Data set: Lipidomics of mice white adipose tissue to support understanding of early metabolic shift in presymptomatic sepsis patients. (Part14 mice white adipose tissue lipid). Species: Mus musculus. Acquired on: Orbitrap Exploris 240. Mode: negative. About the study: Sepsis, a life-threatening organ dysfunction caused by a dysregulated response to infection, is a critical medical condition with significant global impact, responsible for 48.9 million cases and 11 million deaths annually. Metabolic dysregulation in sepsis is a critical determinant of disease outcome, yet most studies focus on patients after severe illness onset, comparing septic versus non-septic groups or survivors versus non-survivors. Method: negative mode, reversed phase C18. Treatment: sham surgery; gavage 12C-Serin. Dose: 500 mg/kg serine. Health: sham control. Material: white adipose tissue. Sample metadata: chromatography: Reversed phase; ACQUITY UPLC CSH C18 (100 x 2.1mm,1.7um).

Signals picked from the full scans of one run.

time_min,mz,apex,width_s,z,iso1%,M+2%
7.63,580.494,2.3e5,8,1,56,-
7.63,1002.092,1.1e5,8,-,-,-
7.63,981.061,1.0e5,7,-,-,-
7.63,965.081,9.1e4,7,-,-,-
7.63,218.817,8.8e4,74,-,-,-
7.65,557.816,8.0e4,9,-,-,-
7.66,907.057,1.0e5,14,1,65,-
7.67,803.196,4.6e5,7,1,57,54
7.67,204.974,1.2e5,75,-,-,-
7.68,203.082,1.8e5,14,-,-,-
7.68,297.869,1.2e5,30,-,-,-
7.68,231.871,8.5e4,46,-,-,-
7.69,229.874,2.4e5,84,-,-,-
7.69,299.866,1.1e5,75,-,-,-
7.70,796.166,3.9e5,7,-,-,-
7.70,890.090,3.6e5,8,1,85,-
7.70,915.089,1.8e5,8,1,74,57
7.70,962.072,1.5e5,5,1,78,-
7.70,944.067,1.3e5,7,-,-,-
7.70,757.190,1.0e5,6,-,-,-
7.70,994.142,8.4e4,7,-,-,-
7.70,1061.475,8.4e4,7,-,-,-
7.71,900.120,2.8e5,6,1,69,-
7.71,970.100,1.8e5,5,1,70,72
7.71,916.164,1.6e5,7,1,60,-
7.71,919.100,1.6e5,5,-,-,-
7.71,880.061,1.6e5,7,1,66,-
7.71,909.064,1.1e5,7,1,48,-
7.71,252.997,1.0e5,34,-,-,-
7.71,220.814,1.0e5,70,-,-,-
7.72,820.187,4.5e5,7,1,76,53
7.72,714.147,2.0e5,6,1,65,38
7.72,933.521,1.7e5,9,-,-,-
7.72,220.845,1.1e5,7,-,-,-
7.72,993.486,9.3e4,9,-,-,-
7.72,626.252,8.0e4,18,-,-,-
7.73,870.547,6.4e5,9,1,49,-
7.73,256.955,3.8e5,89,-,-,-
7.73,713.146,2.7e5,7,-,-,-
7.73,797.164,2.4e5,7,1,60,-
7.73,792.531,2.1e5,9,1,54,42
7.73,829.193,2.0e5,7,1,76,61
7.73,952.099,1.5e5,5,1,79,72
7.73,878.158,1.4e5,11,-,-,-
7.73,847.086,1.4e5,7,1,63,81
7.73,943.068,1.3e5,7,-,-,-
7.73,594.123,1.2e5,8,-,-,-
7.73,860.518,1.1e5,9,-,-,-
7.73,1007.534,1.1e5,7,-,-,-
7.73,1062.476,8.7e4,9,-,-,-
7.74,341.049,2.9e5,78,1,17,-
7.74,938.534,1.5e5,10,1,66,-
7.74,512.166,1.4e5,30,-,-,-
7.74,942.068,1.3e5,7,-,-,-
7.74,1068.492,1.1e5,7,-,-,-
7.74,960.068,1.0e5,7,-,-,-
7.74,273.827,1.0e5,28,-,-,-
7.74,819.550,9.7e4,9,1,57,-
7.74,905.061,9.4e4,7,-,-,-
7.74,920.102,9.0e4,5,-,-,-
7.74,607.328,8.2e4,31,-,-,-
7.75,210.950,4.8e5,85,-,-,-
7.75,221.025,3.2e5,26,-,-,-
7.75,932.517,3.1e5,10,-,-,-
7.75,502.138,2.5e5,82,-,-,-
7.75,299.002,2.4e5,50,-,-,-
7.75,1000.505,1.9e5,9,1,67,-
7.75,313.968,1.5e5,79,-,-,-
7.75,854.523,1.2e5,9,-,-,-
7.75,1130.463,1.0e5,7,-,-,-
7.75,918.165,8.3e4,8,-,-,-
7.77,493.242,2.6e5,52,-,-,-
7.77,255.822,2.0e5,84,-,-,-
7.77,872.553,8.3e4,8,-,-,-
7.78,254.957,7.7e4,7,-,-,-
7.79,263.889,1.9e5,27,-,-,-
7.79,504.135,1.3e5,84,1,34,26
7.79,346.018,1.0e5,46,-,-,-
7.80,271.921,1.2e5,24,-,-,-
7.81,261.892,2.6e5,84,-,-,-
7.81,275.824,9.6e4,20,-,-,-
7.82,231.917,1.8e5,85,-,-,-
7.82,221.889,1.7e5,75,-,-,-
7.82,219.892,1.7e5,76,-,-,-
7.82,201.802,1.1e5,74,-,-,-
7.84,494.106,1.1e5,82,-,-,-
7.89,862.092,5.7e5,8,1,74,89
7.89,844.032,4.1e5,7,1,62,69
7.89,842.034,3.3e5,7,1,55,-
7.89,872.119,1.3e5,7,1,61,56
7.89,212.911,1.1e5,11,-,-,-
7.90,349.944,8.6e4,17,-,-,-
7.91,843.167,6.1e5,7,1,71,56
7.92,922.077,2.3e5,8,1,81,-
7.92,610.273,1.9e5,7,-,-,-
7.92,833.189,1.2e5,7,-,-,-
7.92,834.189,1.1e5,8,1,80,43
7.92,1008.149,9.9e4,7,-,-,-
7.92,1031.045,9.2e4,7,1,80,-
7.92,896.189,9.0e4,7,-,-,-
